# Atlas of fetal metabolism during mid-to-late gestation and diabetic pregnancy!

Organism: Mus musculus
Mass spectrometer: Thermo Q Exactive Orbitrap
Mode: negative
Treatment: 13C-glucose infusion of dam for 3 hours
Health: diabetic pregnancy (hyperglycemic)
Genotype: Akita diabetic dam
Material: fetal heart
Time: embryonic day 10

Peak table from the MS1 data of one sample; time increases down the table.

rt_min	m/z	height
3.40	194.9056	2.3e4
3.40	218.1473	1.9e4
3.40	477.1776	1.8e4
3.40	320.8959	1.7e4
3.45	436.1148	7.7e4
3.45	128.0093	7.1e4
3.45	179.0345	5.7e4
3.45	184.9518	3.4e4
3.45	288.0720	3.0e4
3.45	128.0709	2.1e4
3.45	485.2004	2.1e4
3.45	256.0594	1.9e4
3.45	180.0044	1.8e4
3.45	350.0724	1.8e4
3.50	198.0040	1.7e5
3.50	182.9387	1.1e5
3.50	392.0691	1.0e5
3.50	163.0175	1.0e5
3.50	163.0708	7.2e4
3.50	259.0145	6.6e4
3.50	180.0296	6.1e4
3.50	133.0512	5.9e4
3.50	212.0021	3.6e4
3.50	218.0165	3.1e4
3.50	146.0813	3.0e4
3.50	399.0583	2.5e4
3.50	470.0092	2.2e4
3.50	162.0676	2.2e4
3.50	134.9721	1.6e4
3.56	90.0177	2.5e5
3.56	132.0115	2.3e5
3.56	437.2144	1.6e5
3.56	240.0854	1.6e5
3.56	120.9948	9.8e4
3.56	200.0020	9.2e4
3.56	281.0992	9.0e4
3.56	163.0269	5.7e4
3.56	218.1377	4.3e4
3.56	173.0448	3.8e4
3.56	188.0346	3.5e4
3.56	182.0454	3.5e4
3.56	244.1304	3.2e4
3.56	215.0673	3.0e4
3.56	201.0875	2.7e4
3.56	256.0941	2.0e4
3.56	143.0117	1.9e4
3.56	456.2355	1.9e4
3.56	203.0209	1.6e4
3.56	137.9858	1.5e4
3.61	114.0550	1.7e5
3.61	198.0768	1.3e5
3.61	400.0546	8.9e4
3.61	322.0773	8.7e4
3.61	462.1921	8.6e4
3.61	165.0297	7.7e4
3.61	429.1913	6.8e4
3.61	327.0625	3.7e4
3.61	344.1117	3.3e4
3.61	231.0414	2.5e4
3.61	440.1413	2.4e4
3.61	114.9570	2.3e4
3.61	275.9355	2.2e4
3.61	166.0654	2.2e4
3.61	184.9267	1.9e4
3.66	183.0307	1.2e5
3.66	187.0970	1.1e5
3.66	221.0301	8.1e4
3.66	218.0671	5.1e4
3.66	114.0188	4.4e4
3.66	153.0185	3.7e4
3.66	321.0811	3.0e4
3.66	218.0205	2.7e4
3.66	189.0336	2.5e4
3.66	337.8987	1.5e4
3.71	194.0489	2.6e5
3.71	88.0393	5.8e4
3.71	479.1242	2.8e4
3.71	222.0154	2.1e4
3.71	136.0065	1.9e4
3.71	326.1879	1.7e4
3.71	358.8809	1.7e4
3.77	124.9999	2.6e5
3.77	157.0498	1.3e5
3.77	330.0868	8.6e4
3.77	379.0159	8.4e4
3.77	300.9874	5.8e4
3.77	408.1151	5.1e4
3.77	109.0397	3.7e4
3.77	112.9706	2.7e4
3.77	253.1305	2.3e4
3.77	214.9880	2.3e4
3.77	370.9552	2.2e4
3.77	118.9033	1.5e4
3.82	112.0506	1.8e5
3.82	164.0016	1.4e5
3.82	161.0084	1.2e5
3.82	356.0298	7.4e4
3.82	256.1558	5.6e4
3.82	170.0202	3.5e4
3.82	210.9859	3.0e4
3.82	400.1379	2.7e4
3.82	400.0920	2.6e4
3.82	202.0719	2.5e4
3.82	186.0109	2.4e4
3.82	301.0728	2.3e4
3.82	284.9413	2.3e4
3.82	145.0602	2.0e4
3.82	518.2185	1.8e4
3.88	153.0297	1.0e5
3.88	385.1291	8.6e4
3.88	103.0513	7.0e4
3.88	158.0814	5.9e4
3.88	339.9833	5.4e4
3.88	184.9527	3.5e4
3.88	184.9351	3.2e4
3.88	105.9350	2.7e4
3.88	187.9995	2.3e4
3.88	251.0788	2.3e4
3.88	123.0191	2.2e4
3.88	208.1186	2.1e4
3.88	165.9934	2.0e4
3.88	86.0236	2.0e4
3.88	148.0066	1.8e4
3.88	590.1453	1.5e4
3.93	142.0501	1.9e5
3.93	185.5147	8.9e4
3.93	175.0606	8.0e4
3.93	100.0030	4.3e4
3.93	180.0410	3.1e4
3.93	93.0003	3.1e4
3.93	184.9951	1.5e4
3.98	190.0715	1.9e5
3.98	177.0762	9.2e4
3.98	103.0667	9.0e4
3.98	103.0430	5.0e4
3.98	326.1249	3.6e4
3.98	103.0250	3.6e4
3.98	184.9540	2.9e4
3.98	355.0456	2.8e4
3.98	274.1125	2.6e4
3.98	168.0578	1.9e4
3.98	173.0925	1.5e4
4.04	139.9980	2.9e5
4.04	298.1064	1.8e5
4.04	235.0722	1.0e5
4.04	103.0501	8.7e4
4.04	161.0636	3.8e4
4.04	296.1004	3.5e4
4.04	103.0535	3.2e4
4.04	189.0300	2.8e4
4.09	165.0746	3.3e5
4.09	115.0026	1.2e5
4.09	179.0110	1.0e5
4.09	410.0879	8.0e4
4.09	408.1415	7.7e4
4.09	147.0443	7.5e4
4.09	79.9558	6.8e4
4.09	216.0874	6.2e4
4.09	107.0598	5.7e4
4.09	193.0817	3.9e4
4.09	198.0239	3.8e4
4.09	126.0187	3.7e4
4.09	265.0445	3.4e4
4.09	167.0343	3.3e4
4.09	166.0401	2.2e4
4.09	103.0321	1.8e4
4.09	397.1286	1.7e4
4.14	243.0623	1.4e5
4.14	182.9557	1.1e5
4.14	300.1245	7.9e4
4.14	82.9530	7.9e4
4.14	338.0373	7.9e4
4.14	103.0353	5.3e4
4.14	105.0456	4.9e4
4.14	327.0240	4.5e4
4.14	422.0878	4.5e4
4.14	169.0865	4.3e4
4.14	156.0659	4.1e4
4.14	198.0152	3.8e4
4.14	164.0473	3.7e4
4.14	199.0383	3.7e4
4.14	261.0222	3.7e4
4.14	460.1764	3.4e4
4.14	191.0749	3.2e4
4.14	148.0607	3.0e4
4.14	615.1043	2.6e4
4.14	203.1035	2.6e4
4.14	177.9909	2.5e4
4.14	188.0560	2.4e4
4.14	113.0256	2.1e4
4.14	208.0611	2.1e4
4.19	239.0400	2.7e5
4.19	215.1286	2.4e5
4.19	182.9901	1.3e5
4.19	182.8961	1.1e5
4.19	245.0780	1.1e5
4.19	103.0104	7.7e4
4.19	292.1407	6.4e4
4.19	238.0438	6.3e4
4.19	94.9894	6.0e4
4.19	144.0293	5.9e4
4.19	103.0425	5.4e4
4.19	182.9987	4.6e4
4.19	184.9873	4.3e4
4.19	300.1455	3.9e4
4.19	164.0160	3.5e4
4.19	199.0279	3.4e4
4.19	203.0323	3.2e4
4.19	165.9970	3.2e4
4.19	72.9919	2.8e4
4.19	355.0983	2.5e4
4.19	377.1063	2.1e4
4.19	231.0875	1.8e4
4.24	89.0118	3.4e5
4.24	92.0565	2.8e5
4.24	181.0267	2.4e5
4.24	89.0187	2.1e5
4.24	89.0284	1.9e5
4.24	201.0572	1.8e5
4.24	183.0422	1.6e5
4.24	164.0346	1.3e5
4.24	90.0356	1.2e5
4.24	71.0127	9.6e4
4.24	150.0221	8.0e4
4.24	103.0117	7.0e4
4.24	350.1096	5.8e4
4.24	279.1258	5.6e4
4.24	200.0608	4.6e4
4.24	404.1312	4.1e4
4.24	204.0512	3.8e4
4.24	301.1196	3.7e4
4.24	192.0660	3.6e4
4.24	411.0905	3.5e4
4.24	178.0803	2.9e4
4.24	166.1105	2.9e4
4.24	259.1554	2.8e4
4.24	169.0248	2.5e4
4.24	285.0805	2.2e4
4.24	177.0219	1.9e4
4.29	91.0389	3.4e5
4.29	92.0096	2.8e5
4.29	233.0837	2.4e5
4.29	90.0037	1.1e5
4.29	232.0874	6.4e4
4.29	263.0946	6.1e4
4.29	110.0237	5.6e4
4.29	197.0314	5.2e4
4.29	179.0584	4.7e4
4.29	225.0977	3.2e4
4.29	188.0607	2.9e4
4.29	204.0675	2.9e4
4.29	162.0764	2.8e4
4.29	156.1022	2.8e4
4.29	152.0709	2.8e4
4.29	166.0790	2.4e4
4.35	182.9356	1.4e5
4.35	182.9929	1.1e5
4.35	137.0236	8.7e4
4.35	103.0272	8.4e4
4.35	236.0937	6.4e4
4.35	317.0175	6.4e4
4.35	182.9306	6.4e4
4.35	139.0062	5.1e4
4.35	184.9323	4.5e4
4.35	180.0331	4.1e4
4.35	571.1594	3.4e4
4.35	133.0305	3.0e4
4.35	94.9693	2.9e4
4.35	279.0393	2.9e4
4.35	365.0884	2.7e4
4.35	129.9994	2.3e4
4.35	180.0216	2.0e4
4.35	235.0823	1.9e4
4.35	167.0455	1.7e4
4.40	135.0303	3.2e5
4.40	92.0105	2.6e5
4.40	92.0427	2.4e5
4.40	221.0121	2.1e5
4.40	189.0549	1.9e5
4.40	359.1252	1.3e5
4.40	193.0617	1.3e5
4.40	224.0223	1.1e5
4.40	382.0539	8.2e4
4.40	328.0456	7.7e4
4.40	115.0196	5.3e4
4.40	184.8948	4.0e4
4.40	130.0807	3.9e4
4.40	120.9935	3.6e4
4.40	448.1764	3.1e4
4.40	192.9977	2.9e4
4.40	220.1468	2.7e4
4.40	210.0804	2.6e4
4.45	162.0223	2.9e5
4.45	288.9864	2.4e5
4.45	170.9963	2.2e5
4.45	154.0249	9.2e4
4.45	223.0394	9.1e4
4.45	222.0156	7.0e4
4.45	130.0702	6.9e4
4.45	291.9965	6.5e4
4.45	363.0820	5.4e4
4.45	92.0378	5.3e4
4.45	174.0402	4.0e4
4.45	223.0189	3.8e4
4.45	89.0416	3.6e4
4.45	366.9635	3.4e4
4.45	118.0500	3.3e4
4.45	170.0452	2.5e4
4.45	89.0901	2.2e4
4.45	174.9541	2.2e4
4.45	168.0296	2.1e4
4.45	138.0300	2.0e4
4.45	141.0912	1.7e4
4.50	172.9573	2.5e5
4.50	92.0240	2.3e5
4.50	92.0438	2.3e5
4.50	92.0572	2.2e5
4.50	193.0713	1.9e5
4.50	171.0041	1.4e5
4.50	92.0366	1.4e5
4.50	226.0833	1.3e5
4.50	270.9759	1.3e5
4.50	183.0305	1.0e5
4.50	178.0252	8.2e4
4.50	130.1024	7.4e4
4.50	287.9902	6.8e4
4.50	174.0766	6.0e4
4.50	219.0773	5.4e4
4.50	159.0292	5.3e4
4.50	126.0299	5.1e4
4.50	273.9859	4.6e4
4.50	130.0906	4.5e4
4.50	181.0170	4.4e4
4.50	269.9795	4.0e4
4.50	78.9943	3.9e4
4.50	182.9800	3.9e4
4.50	175.0242	3.7e4
4.50	149.0551	3.6e4
4.50	158.0452	3.5e4
4.50	130.0662	3.2e4
4.50	230.1146	3.1e4
4.50	310.1301	2.9e4
4.50	243.0875	2.6e4
4.50	267.0514	2.6e4
4.50	534.0369	2.5e4
4.50	201.0517	2.3e4
4.50	130.0767	2.1e4
4.50	142.0865	2.1e4
4.56	116.0343	2.7e5
4.56	207.0772	1.7e5
4.56	268.9465	1.5e5
4.56	172.0609	1.1e5
4.56	243.1239	8.1e4
4.56	166.0611	7.1e4
4.56	193.0503	5.9e4
4.56	213.1130	5.7e4
4.56	304.0530	5.6e4
4.56	122.0714	5.3e4
4.56	226.1085	4.6e4
4.56	154.9465	4.5e4
4.56	396.0720	4.5e4
4.56	343.0638	3.0e4
4.56	131.0835	2.7e4
4.56	224.0925	2.6e4
4.56	205.0287	2.5e4
4.56	173.9570	2.5e4
4.56	245.1032	1.9e4
4.61	103.0139	2.3e5
4.61	160.0972	2.1e5
4.61	133.0495	1.3e5
4.61	270.1023	1.1e5
4.61	197.0212	9.4e4
4.61	348.0917	7.8e4
4.61	325.9678	5.1e4
4.61	223.0108	4.9e4
4.61	302.0008	4.3e4
4.61	166.0251	3.9e4
4.61	231.1237	3.9e4
4.61	142.9953	3.1e4
4.61	286.0913	2.5e4
4.61	230.9863	2.3e4
4.61	144.0447	1.9e4
4.61	235.1215	1.8e4
4.66	158.1179	1.8e5
4.66	264.1093	1.8e5
4.66	306.0585	1.3e5
4.66	144.9746	7.6e4
4.66	130.0814	5.9e4
4.66	130.0824	4.6e4
4.66	257.0894	4.5e4
4.66	156.9882	4.3e4
4.66	184.0976	3.6e4
4.66	184.9521	3.3e4
4.66	196.0725	3.2e4
4.66	160.9487	2.7e4
4.66	308.0738	2.5e4
4.66	247.0031	2.2e4
4.66	198.0043	2.1e4
4.66	173.9836	1.9e4
4.66	138.9868	1.8e4
